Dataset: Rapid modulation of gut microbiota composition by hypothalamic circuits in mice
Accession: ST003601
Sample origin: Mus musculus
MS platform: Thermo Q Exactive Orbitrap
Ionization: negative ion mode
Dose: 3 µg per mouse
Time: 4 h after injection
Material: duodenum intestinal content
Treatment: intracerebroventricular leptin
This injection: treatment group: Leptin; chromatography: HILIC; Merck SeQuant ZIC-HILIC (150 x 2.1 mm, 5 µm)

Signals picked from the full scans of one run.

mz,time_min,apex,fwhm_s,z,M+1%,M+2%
397.1320,9.36,6.7e4,20,-,-,-
165.0317,9.36,5.1e4,45,-,-,-
302.1720,9.42,6.3e5,13,-,-,-
221.9033,9.42,5.4e5,29,-,-,-
71.0139,9.42,5.4e5,36,-,-,-
86.0001,9.42,5.1e5,86,-,-,-
338.1488,9.42,4.8e5,13,-,-,-
91.0274,9.42,3.0e5,39,-,-,-
294.0860,9.42,2.6e5,13,-,-,-
223.9004,9.42,2.2e5,29,-,-,-
417.2353,9.42,1.7e5,26,-,-,-
340.1461,9.42,1.7e5,26,-,-,-
453.2122,9.42,1.6e5,23,-,-,-
248.0439,9.42,1.4e5,23,-,-,-
361.1554,9.42,1.2e5,26,-,-,-
96.9705,9.42,9.9e4,23,-,-,-
96.0099,9.42,9.6e4,112,-,-,-
138.8613,9.42,6.4e4,26,-,-,-
91.0217,9.42,5.1e4,20,-,-,-
258.1093,9.48,7.9e5,16,1,10,-
189.8589,9.48,7.1e5,16,-,-,-
134.8663,9.48,5.8e5,65,-,-,-
223.0860,9.48,5.3e5,19,-,-,-
411.1473,9.48,4.5e5,10,-,-,-
272.0620,9.48,4.4e5,16,-,-,-
257.0697,9.48,2.6e5,16,-,-,-
136.8644,9.48,2.5e5,106,-,-,-
169.0516,9.48,2.1e5,42,-,-,-
83.0256,9.48,1.9e5,39,-,-,-
66.0098,9.48,1.7e5,83,-,-,-
225.0831,9.48,1.5e5,16,-,-,-
91.9911,9.48,1.0e5,45,-,-,-
185.8665,9.48,1.0e5,23,-,-,-
159.8798,9.48,9.8e4,16,-,-,-
191.8560,9.48,9.5e4,29,-,-,-
125.8740,9.48,8.4e4,26,-,-,-
259.0666,9.48,8.4e4,13,-,-,-
84.0097,9.48,8.0e4,58,-,-,-
361.0911,9.48,7.1e4,45,-,-,-
161.8767,9.48,6.0e4,23,-,-,-
